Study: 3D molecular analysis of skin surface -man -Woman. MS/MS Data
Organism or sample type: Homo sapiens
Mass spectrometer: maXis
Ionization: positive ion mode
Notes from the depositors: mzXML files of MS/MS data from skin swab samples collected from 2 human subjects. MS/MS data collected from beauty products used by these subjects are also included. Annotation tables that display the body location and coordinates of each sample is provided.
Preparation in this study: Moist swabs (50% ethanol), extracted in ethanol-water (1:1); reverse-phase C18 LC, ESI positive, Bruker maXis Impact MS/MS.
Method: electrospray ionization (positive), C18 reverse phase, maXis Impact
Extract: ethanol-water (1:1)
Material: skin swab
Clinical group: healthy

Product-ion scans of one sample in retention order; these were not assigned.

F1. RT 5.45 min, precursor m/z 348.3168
90.0993(62)
90.8869(13)
135.1161(61)
155.0804(30)
191.1110(42)
209.8121(49)
211.0941(54)
212.2292(58)
217.1373(39)
231.1407(46)
243.1549(43)
247.2408(28)
249.1033(41)
249.1347(41)
251.1273(41)
251.2314(41)
282.1425(30)
289.1562(32)
293.0853(24)
296.1532(72)
323.1469(45)
329.2472(57)
330.3021(100)
331.1894(39)
331.3067(55)
332.1863(32)
343.9626(45)

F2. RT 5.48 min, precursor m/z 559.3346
97.0566(100)
141.0897(65)
142.0726(71)
165.1664(56)
193.1223(70)
207.0308(71)
227.0769(78)
227.1369(76)
256.1740(73)
261.1067(56)
279.1153(59)
279.1618(62)
287.1630(59)
299.1995(59)
303.1233(60)
314.9915(62)
333.2104(65)
335.1862(70)
485.2757(70)
500.9301(67)
523.3693(86)
525.2926(65)
540.3618(63)
544.2877(62)
545.3237(67)
556.8129(57)
557.2986(100)
557.3610(84)

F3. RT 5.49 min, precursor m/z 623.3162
104.1221(81)
107.0816(69)
109.0659(93)
134.8387(76)
161.0989(69)
204.1712(80)
209.0547(74)
262.1175(100)
278.1882(67)
301.1201(80)
335.0804(91)
338.1918(91)
363.2171(56)
365.1353(76)
380.2119(63)
437.2485(70)
439.2360(74)
443.3041(69)
465.2260(81)
486.2758(70)
559.3141(59)
560.2513(74)
567.9662(59)
585.3491(63)
607.3665(67)
620.4199(70)
621.2762(56)
621.4041(96)

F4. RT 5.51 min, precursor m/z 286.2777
95.0706(8)
107.0857(5)
135.1161(3)
158.2017(5)
161.9488(8)
169.0927(4)
185.9270(5)
187.0959(5)
188.0172(4)
188.1100(5)
188.8861(6)
197.1844(5)
198.0490(4)
203.1853(5)
218.8183(6)
227.1967(5)
238.2496(17)
239.2529(6)
240.2648(5)
245.1111(7)
250.2516(12)
259.1707(4)
268.2632(100)
269.2686(47)
270.8998(4)
271.2734(5)
279.0917(6)
284.1990(3)

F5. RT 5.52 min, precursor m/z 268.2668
109.0996(72)
135.1346(67)
140.1102(69)
155.1474(79)
205.7839(30)
210.8947(85)
221.1178(59)
233.1754(71)
237.7631(49)
239.2477(77)
247.9675(48)
252.8746(44)
252.9316(31)
253.2894(25)
258.1144(100)

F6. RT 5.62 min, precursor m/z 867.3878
181.8946(9)
275.1986(8)
289.0988(10)
320.2234(10)
331.2150(11)
420.1347(12)
421.1961(12)
437.1978(11)
445.1289(9)
450.2810(11)
453.1663(100)
454.1719(33)
455.1495(9)
455.1761(15)
463.2447(9)
493.2732(8)
526.6848(9)
527.3062(9)
549.2861(9)
566.3309(9)
569.1052(8)
609.2220(12)
629.2908(8)
633.3469(11)
699.2269(9)
717.3051(10)
864.4348(10)
864.5732(9)

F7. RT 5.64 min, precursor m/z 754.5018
163.1089(9)
209.0466(8)
249.0538(11)
267.1659(8)
269.0496(7)
277.1408(9)
279.1890(10)
293.2123(11)
305.1684(7)
365.1437(12)
407.2584(9)
412.2988(12)
437.1927(100)
437.2661(9)
438.1956(31)
439.2002(9)
441.2290(8)
471.3129(10)
491.2227(10)
491.2669(8)
527.2571(8)
551.3979(10)
603.3571(8)
622.2868(9)
684.2174(10)
731.7612(8)
736.1450(9)
738.4149(9)

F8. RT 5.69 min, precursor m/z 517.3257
160.9547(59)
179.0679(76)
206.0093(50)
223.1376(53)
293.0986(60)
307.1657(54)
323.1537(56)
344.3203(62)
349.2350(50)
352.0303(53)
366.2993(53)
379.2105(62)
388.7620(97)
393.2328(59)
406.2291(81)
419.2410(65)
437.1894(68)
439.2393(62)
465.3411(50)
468.2437(79)
479.3169(59)
497.1275(50)
501.1340(100)
501.3300(50)
513.3085(59)
515.2449(53)
515.2922(72)
515.3804(59)

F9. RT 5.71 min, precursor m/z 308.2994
97.0976(60)
106.9353(91)
109.0616(64)
125.0968(84)
125.1124(38)
132.9385(82)
150.0968(69)
199.1006(85)
225.2208(78)
239.0505(58)
250.2101(35)
265.0026(56)
266.2093(36)
269.2184(100)
287.1760(89)
288.2766(44)
290.2061(64)
306.2704(62)

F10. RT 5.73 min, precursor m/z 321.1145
118.0378(17)
133.0602(5)
159.0440(8)
161.0634(22)
173.0679(18)
174.0696(29)
176.0764(10)
176.0948(11)
177.0920(24)
193.0889(20)
201.0941(19)
204.0857(16)
226.0999(22)
230.1311(35)
243.1021(28)
245.8064(18)
255.1236(20)
260.1617(22)
279.2114(24)
281.1070(13)
283.2736(22)
283.7059(12)
317.7384(16)
319.1876(27)
319.2125(24)
319.3014(29)
321.1110(100)

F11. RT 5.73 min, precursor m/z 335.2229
141.0848(26)
180.9963(53)
213.9900(59)
225.1164(65)
231.9464(79)
239.1307(47)
245.1577(51)
259.0873(76)
267.1553(53)
275.1620(87)
276.2560(51)
288.1079(66)
297.7790(69)
301.0853(57)
323.1826(26)
324.0205(15)
331.7620(31)
332.3205(57)
333.1701(37)
333.2087(100)
333.2609(47)

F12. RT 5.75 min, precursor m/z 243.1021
108.9888(65)
123.1078(32)
137.1339(65)
170.9949(62)
180.1749(68)
183.1311(85)
189.1677(80)
195.1686(63)
202.0971(67)
204.1309(100)
207.1020(82)
207.1650(60)
207.9708(82)
209.7542(27)
209.8926(40)
225.1818(55)
227.1934(65)
241.0734(47)
241.2249(68)

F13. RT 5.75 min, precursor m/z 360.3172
100.0756(67)
127.1083(44)
132.0952(63)
158.9585(57)
163.0700(100)
197.1338(39)
217.0813(45)
219.1360(47)
236.7847(40)
239.0720(76)
249.1407(41)
249.2036(43)
255.2284(52)
256.2404(64)
258.2516(45)
273.1514(45)
283.1359(45)
296.2796(41)
303.1954(48)
313.1672(68)
315.2629(48)
331.3557(43)
343.2267(43)
343.2538(40)
344.3044(81)
344.3133(91)
349.0751(53)
358.2083(48)

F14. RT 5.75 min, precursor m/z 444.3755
105.0215(81)
109.1010(68)
135.0835(65)
141.1296(78)
142.1268(28)
225.9710(98)
253.7359(67)
256.3232(19)
275.2112(56)
281.9182(68)
311.2295(52)
325.2689(52)
359.0369(87)
362.2119(67)
381.1509(70)
423.2525(100)
425.7211(81)

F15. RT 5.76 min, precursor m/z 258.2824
85.9188(21)
126.9669(57)
127.1509(34)
178.9800(35)
197.0228(66)
215.1063(43)
218.8974(22)
238.1895(54)
241.1445(25)
248.1427(100)
258.2810(88)

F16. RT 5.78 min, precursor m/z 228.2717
80.9883(58)
123.0770(51)
128.9506(64)
138.8291(70)
147.0546(22)
181.0525(83)
191.1795(100)
205.0763(78)
209.1552(31)
210.1553(46)
217.1871(85)

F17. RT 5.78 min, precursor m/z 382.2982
132.0999(64)
195.0965(74)
197.0446(64)
197.0781(30)
197.1424(66)
204.1368(100)
211.9161(80)
227.0706(64)
272.9807(44)
274.1065(22)
285.7276(68)
289.7080(68)
291.1021(74)
324.0813(68)
325.2325(90)
343.2061(98)
355.1557(82)
374.4430(62)
380.3784(42)

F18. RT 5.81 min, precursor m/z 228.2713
114.0607(8)
151.1010(11)
162.0046(13)
175.0164(13)
181.1518(15)
186.9490(14)
189.1735(15)
208.9396(11)
211.1724(12)
228.2693(100)

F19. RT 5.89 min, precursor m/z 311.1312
109.0679(48)
142.9374(100)
150.1310(49)
160.8538(57)
202.1170(52)
223.0575(27)
256.1227(13)
264.1932(32)
265.2068(43)
266.7552(19)
275.1949(31)
291.1978(49)
293.1806(43)
296.3038(38)
308.2906(31)
309.1266(33)

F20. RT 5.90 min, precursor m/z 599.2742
93.0284(57)
121.0583(52)
135.0767(49)
142.9394(65)
227.1275(57)
239.0937(55)
249.1189(52)
253.1436(71)
263.1364(46)
311.1234(83)
312.1363(48)
329.1387(55)
337.2842(61)
341.2313(49)
343.1180(49)
357.8539(53)
367.1838(69)
395.2169(51)
397.2177(46)
407.3293(48)
408.3019(47)
495.9259(49)
521.0671(47)
536.3293(58)
561.4101(49)
562.2897(46)
597.3710(100)
597.4100(46)

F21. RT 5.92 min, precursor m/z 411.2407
102.9393(6)
111.0243(9)
117.0603(3)
119.0781(7)
126.0180(8)
206.9476(5)
294.8770(6)
325.2722(6)
327.6601(6)
329.2798(7)
331.1895(7)
343.1363(8)
359.2826(8)
361.2773(10)
366.1664(6)
370.0731(7)
375.2293(8)
378.2039(9)
387.1473(4)
393.2689(9)
395.2410(7)
397.1545(6)
405.0391(4)
409.1932(7)
409.2197(11)
409.2801(7)
409.7111(4)
411.2362(100)

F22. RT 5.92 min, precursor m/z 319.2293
106.0337(100)
107.0486(100)
131.0430(60)
150.0604(54)
151.0691(65)
169.8830(12)
171.8030(88)
207.0965(42)
208.0371(48)
217.0347(94)
223.1884(73)
290.1420(73)
299.1620(63)
300.1713(79)
300.2571(92)
301.2184(60)
317.2172(67)
317.3239(87)

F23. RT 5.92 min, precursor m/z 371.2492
109.0991(92)
127.1017(64)
131.9239(57)
151.9290(66)
167.0131(72)
171.0993(92)
172.1057(93)
189.1050(56)
189.9572(71)
197.0922(95)
243.1643(85)
249.1065(57)
251.0328(46)
255.2283(54)
256.2375(57)
261.1097(54)
286.7986(52)
311.1211(66)
312.1259(46)
338.1001(48)
341.2291(52)
346.1440(62)
349.8197(39)
363.1448(41)
364.1393(41)
369.2083(100)
369.2694(62)
369.3318(57)

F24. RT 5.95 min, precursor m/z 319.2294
106.0379(78)
129.0683(100)
199.1375(86)
219.0069(49)
222.9716(63)
246.1563(90)
261.1646(31)
292.7144(57)
299.1651(80)
301.1928(84)
312.1368(51)
315.7091(82)
317.1804(76)
317.2210(100)
317.3167(76)

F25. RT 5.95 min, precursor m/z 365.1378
243.0931(12)
250.1508(7)
250.1949(8)
254.2091(12)
259.2639(11)
271.0312(12)
281.2909(12)
323.9600(7)
324.1320(5)
363.2400(10)
365.1336(100)

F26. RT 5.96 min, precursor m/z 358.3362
105.0319(20)
122.0591(17)
131.1068(18)
152.1474(16)
160.1101(18)
163.0728(17)
185.9868(22)
189.1516(16)
191.1386(19)
201.1558(21)
213.0391(16)
216.1443(19)
221.2215(16)
239.2355(19)
256.2599(17)
259.2144(17)
278.1478(16)
287.0550(17)
290.2777(22)
292.2954(28)
293.0719(26)
308.0988(16)
322.3094(100)
323.3163(39)
324.3052(21)
331.3164(16)
340.3221(26)
358.3319(47)

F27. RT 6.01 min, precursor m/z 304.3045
91.0532(39)
95.0921(47)
155.9221(27)
162.0352(37)
183.0993(45)
184.1458(37)
197.1540(32)
207.0310(36)
212.2341(87)
213.2340(37)
223.7452(33)
227.1700(25)
241.7328(42)
246.0378(42)
247.1254(26)
268.2663(42)
269.1896(33)
284.2887(100)
300.0506(22)
300.2403(59)

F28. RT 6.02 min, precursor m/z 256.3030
90.9118(54)
109.0930(48)
111.1147(41)
113.8568(42)
123.9532(13)
141.1253(46)
152.1574(58)
172.0198(41)
179.1057(46)
188.1567(70)
195.0691(40)
197.0422(47)
203.1431(13)
203.1798(100)
218.2036(38)
221.1122(16)
221.1861(41)

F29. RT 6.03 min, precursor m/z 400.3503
95.0862(19)
144.0986(17)
159.8609(22)
189.1653(23)
201.2495(21)
213.0682(16)
225.0986(17)
239.1217(15)
277.1335(23)
281.2405(39)
281.2774(21)
282.2776(100)
283.2830(21)
284.2663(15)
291.9927(20)
303.1163(24)
343.1143(16)
344.1400(21)
349.3026(18)
353.3167(22)
355.1973(17)
358.1594(17)
366.2238(26)
380.1614(17)
382.3143(18)
383.1632(22)
383.2606(18)
398.2462(17)

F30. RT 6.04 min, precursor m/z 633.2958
121.0081(53)
139.0732(44)
157.1222(80)
181.9993(58)
227.2058(53)
233.1151(60)
247.0751(58)
285.1728(46)
319.1487(48)
320.1487(100)
365.1428(56)
373.2389(52)
374.1623(65)
415.2412(53)
431.2634(54)
436.2834(46)
482.2505(47)
517.3442(58)
557.3435(51)
580.8792(62)
595.3207(47)
608.3282(48)
613.3507(48)
615.3388(52)
616.8357(61)
619.3525(49)
622.9011(53)
626.8616(57)

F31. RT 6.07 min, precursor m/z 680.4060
209.1381(32)
227.1307(38)
227.2027(35)
228.2901(42)
240.1692(38)
245.1329(40)
337.1031(73)
338.1336(32)
365.1381(100)
380.1689(33)
392.0896(37)
409.2318(37)
434.7131(44)
441.2570(33)
469.1794(41)
476.3416(33)
485.3060(36)
503.3203(33)
521.7446(40)
526.0269(36)
566.9180(40)
635.3264(32)
637.7016(38)
650.3188(33)
651.9085(33)
670.3523(36)
677.3325(34)
677.3760(64)

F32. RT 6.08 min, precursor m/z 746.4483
199.0674(54)
215.1128(53)
219.1337(51)
225.1048(54)
227.1311(64)
250.1572(53)
341.1009(73)
363.2023(60)
377.2181(54)
405.2840(54)
445.2721(60)
466.3347(51)
470.3621(52)
485.3242(51)
498.1101(58)
575.2378(58)
575.3141(52)
605.1371(66)
629.0168(69)
697.5128(76)
703.3968(51)
703.6502(51)
709.9259(60)
722.3843(52)
723.2779(55)
743.4174(72)
743.4615(100)
743.9572(70)

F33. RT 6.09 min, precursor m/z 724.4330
125.0637(38)
212.1484(55)
227.2084(35)
243.1119(44)
257.1464(45)
269.2484(45)
309.2146(38)
337.1039(50)
385.2274(45)
408.3149(46)
436.4959(46)
488.9132(47)
528.0199(48)
555.3207(45)
578.7422(39)
594.4183(58)
623.3390(41)
627.3158(41)
679.2358(39)
700.2278(37)
702.4100(47)
721.3254(36)
721.4183(100)
721.8922(36)
721.9458(37)
722.0152(36)
722.3896(58)
722.4415(36)

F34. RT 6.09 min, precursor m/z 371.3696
122.1054(28)
201.0408(30)
206.0927(18)
228.0619(25)
255.2385(14)
261.0972(24)
269.2256(20)
277.2597(9)
282.2784(100)
283.2819(51)
284.2665(18)
294.0373(15)
295.1441(22)
295.2159(15)
296.1126(24)
300.9961(12)
312.1721(31)
326.1959(20)
328.2048(24)
330.1078(33)
331.1429(5)
334.6509(29)
336.1673(16)
351.7214(22)
352.2068(18)
369.1591(18)
369.7406(22)
371.3645(17)

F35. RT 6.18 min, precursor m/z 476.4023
99.0769(48)
137.0994(53)
169.0956(37)
193.1253(38)
201.1086(48)
220.9229(39)
275.2188(50)
277.1505(48)
279.0391(38)
283.2588(100)
284.2744(53)
289.1940(43)
305.1611(38)
317.1752(44)
334.0760(44)
359.2644(39)
369.1630(48)
396.1444(41)
400.7411(39)
406.1942(46)
410.1713(51)
411.2079(44)
416.5081(56)
424.1759(37)
431.8676(48)
473.9303(49)
474.2683(44)
474.4070(37)

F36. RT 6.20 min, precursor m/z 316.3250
105.0310(36)
108.8542(38)
123.1193(39)
125.1417(25)
137.1344(27)
149.0594(100)
150.0568(29)
174.9982(38)
202.7888(16)
255.1941(17)
256.1808(22)
280.3028(70)
282.8155(34)
283.2056(29)
298.2401(26)
298.3090(98)
299.2618(39)
299.3017(35)
299.3245(38)
300.3164(43)

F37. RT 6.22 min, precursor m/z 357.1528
105.0278(27)
107.0487(30)
116.1062(34)
146.9897(28)
157.1047(37)
213.0682(29)
220.9315(31)
237.1805(30)
241.1419(34)
246.2281(29)
269.2450(29)
277.9393(36)
279.2350(31)
295.2738(29)
296.2948(34)
301.3447(36)
312.0383(39)
313.1798(54)
314.1804(100)
314.2890(32)
321.1716(31)
326.1345(38)
332.1913(34)
337.1604(32)
339.2578(33)
355.1524(41)
355.2726(27)
355.3812(35)

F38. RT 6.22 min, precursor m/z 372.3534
96.0786(13)
107.0858(42)
135.0653(22)
176.8751(13)
223.0697(23)
248.2341(17)
253.2073(22)
253.2833(21)
266.1480(26)
282.2798(13)
291.3028(15)
306.3133(19)
311.1459(15)
317.2139(18)
323.2367(17)
327.3073(18)
332.2011(20)
334.3049(24)
335.1679(14)
336.3260(100)
337.3253(36)
338.3273(25)
343.1918(32)
344.8568(23)
349.6711(25)
354.3349(13)
355.3400(18)
370.3682(16)

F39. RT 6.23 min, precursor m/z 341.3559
105.0299(10)
163.0755(8)
179.1056(7)
190.1000(12)
248.9057(11)
267.7350(9)
276.2298(7)
281.1674(9)
296.1672(10)
296.2918(30)
307.2575(9)
339.1091(7)
339.2287(7)
341.3518(100)

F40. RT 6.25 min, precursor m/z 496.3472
151.1109(54)
165.0821(67)
167.0828(97)
173.0132(70)
184.0715(100)
194.0890(70)
267.1655(71)
273.1062(52)
291.1807(51)
303.1789(92)
315.2780(60)
317.3524(60)
343.2253(52)
359.1590(57)
381.2452(70)
383.1363(63)
444.1472(54)
448.1285(54)
467.2291(59)
470.5002(48)
473.1548(57)
474.7668(84)
479.2747(63)
481.3248(52)
493.0185(84)
493.4391(52)
494.0759(54)
494.2573(54)

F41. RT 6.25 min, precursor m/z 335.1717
100.9100(40)
110.0640(56)
173.1284(30)
201.9223(51)
253.2084(100)
254.2378(39)
275.0107(46)
283.1669(57)
287.1936(44)
297.0483(24)
312.9885(26)
316.1763(28)
316.2258(38)
323.0473(37)
333.1416(32)
333.1779(39)
333.2070(38)
333.3269(33)

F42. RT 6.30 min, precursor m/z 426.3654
113.9632(31)
162.8446(39)
197.9655(25)
215.1423(39)
229.8632(28)
238.9868(36)
265.7428(32)
274.2227(22)
283.0869(33)
284.1864(57)
293.1782(37)
304.2963(33)
307.2603(64)
308.3022(26)
309.2993(42)
313.9933(46)
314.1873(37)
315.1794(27)
322.3092(25)
331.2556(33)
333.1493(20)
356.1591(25)
357.1417(100)
358.1584(30)
379.2314(41)
406.9692(25)
418.1879(38)
423.0659(27)

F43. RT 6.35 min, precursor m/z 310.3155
121.0959(60)
133.0950(34)
161.1018(76)
219.0367(73)
223.2009(65)
238.0891(66)
239.2330(76)
263.1954(68)
270.0135(71)
273.1361(27)
280.3008(60)
291.1981(52)
292.2859(100)

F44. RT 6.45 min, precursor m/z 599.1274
131.0867(76)
149.0216(75)
156.0963(78)
166.9544(81)
183.0511(59)
225.0246(68)
253.1603(66)
256.2957(81)
258.2751(84)
296.1199(57)
385.2866(79)
386.0996(62)
388.1909(57)
399.1812(98)
402.1812(79)
523.2430(69)
533.2383(59)
549.3155(57)
551.7906(78)
572.9162(68)
578.0682(79)
578.1335(100)
583.3922(60)
585.7839(85)
592.2714(60)
596.1480(66)
596.9292(68)
597.3441(88)

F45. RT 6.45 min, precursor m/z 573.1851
149.0271(92)
187.0746(45)
190.9713(39)
193.0467(68)
195.1222(52)
199.1491(55)
217.1233(61)
224.1029(39)
251.2259(49)
293.1851(44)
313.0629(48)
341.0663(44)
358.2243(61)
365.1245(100)
381.7629(42)
385.1069(60)
386.3147(44)
405.1925(41)
417.0978(46)
434.7435(46)
443.0873(45)
449.9090(40)
491.1258(45)
512.1254(52)
538.6940(45)
555.3934(51)
567.8489(47)
571.3785(80)

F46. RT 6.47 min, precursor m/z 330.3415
75.0852(15)
91.0540(15)
98.9462(9)
119.0819(18)
165.9885(14)
167.0956(14)
198.1585(14)
203.1827(18)
205.0995(9)
221.9386(19)
228.2602(17)
260.3098(12)
263.1207(16)
265.8138(12)
268.3020(5)
277.2762(16)
282.3173(14)
283.3075(13)
294.3110(12)
295.3047(11)
296.3317(13)
302.1227(10)
310.3039(13)
312.3228(100)
313.3304(53)
326.9763(4)

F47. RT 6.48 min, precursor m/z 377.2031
105.0299(9)
193.1224(8)
195.1496(9)
211.0105(16)
221.1476(14)
228.1279(9)
233.9547(9)
235.1649(10)
264.0190(12)
265.2559(15)
270.8215(9)
296.6916(7)
297.2371(100)
298.2434(20)
299.0034(11)
299.2409(11)
299.8540(10)
307.8894(13)
309.0815(9)
310.0480(11)
317.0013(13)
319.2378(7)
333.6648(14)
356.2036(11)
361.2664(11)
375.2404(12)
375.3184(8)
377.2071(10)

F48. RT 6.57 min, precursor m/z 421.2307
105.0664(5)
138.0936(5)
238.0790(4)
280.1931(5)
294.1935(4)
322.1456(6)
323.2575(5)
325.6955(4)
340.9934(5)
341.2641(100)
342.1338(4)
342.2676(29)
343.2575(5)
343.2992(4)
344.4164(3)
345.9585(3)
365.1346(11)
366.1394(4)
370.6855(4)
382.9678(5)
383.1392(4)
386.2310(5)
387.3427(4)
393.0356(3)
393.2211(5)
418.3787(7)
419.3838(9)
419.4163(7)

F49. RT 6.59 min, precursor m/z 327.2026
105.0665(58)
174.1012(45)
185.0271(29)
195.0576(64)
219.8174(65)
249.2573(100)
287.2910(44)
299.1613(67)
309.1826(56)
321.2820(15)
325.2327(73)
325.2757(53)
325.3044(24)
325.3332(62)

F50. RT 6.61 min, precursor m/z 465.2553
114.9703(6)
194.0336(8)
204.1458(6)
222.9700(6)
240.9815(6)
251.0900(6)
297.0622(7)
309.8380(5)
317.6965(5)
332.0309(7)
339.1592(5)
346.3668(7)
365.1457(9)
366.1671(7)
383.1520(5)
385.2917(100)
386.2930(24)
387.3093(12)
406.1649(5)
406.1875(5)
425.1600(6)
430.2312(5)
441.1742(5)
442.1818(8)
443.1957(5)
444.1432(6)
460.1660(10)
463.2985(12)

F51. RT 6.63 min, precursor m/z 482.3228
120.0990(25)
134.9404(14)
195.1718(11)
206.9506(11)
225.1464(13)
232.2650(10)
234.0855(13)
243.1654(15)
244.0861(11)
248.8240(10)
257.9099(14)
273.2572(14)
282.2631(13)
283.2609(100)
284.2612(29)
284.2842(14)
285.2620(12)
299.0548(11)
340.8617(15)
397.7301(14)
401.1272(11)
401.2747(11)
402.3507(54)
413.1672(11)
434.2902(13)
445.1961(14)
459.2437(12)
479.2656(14)
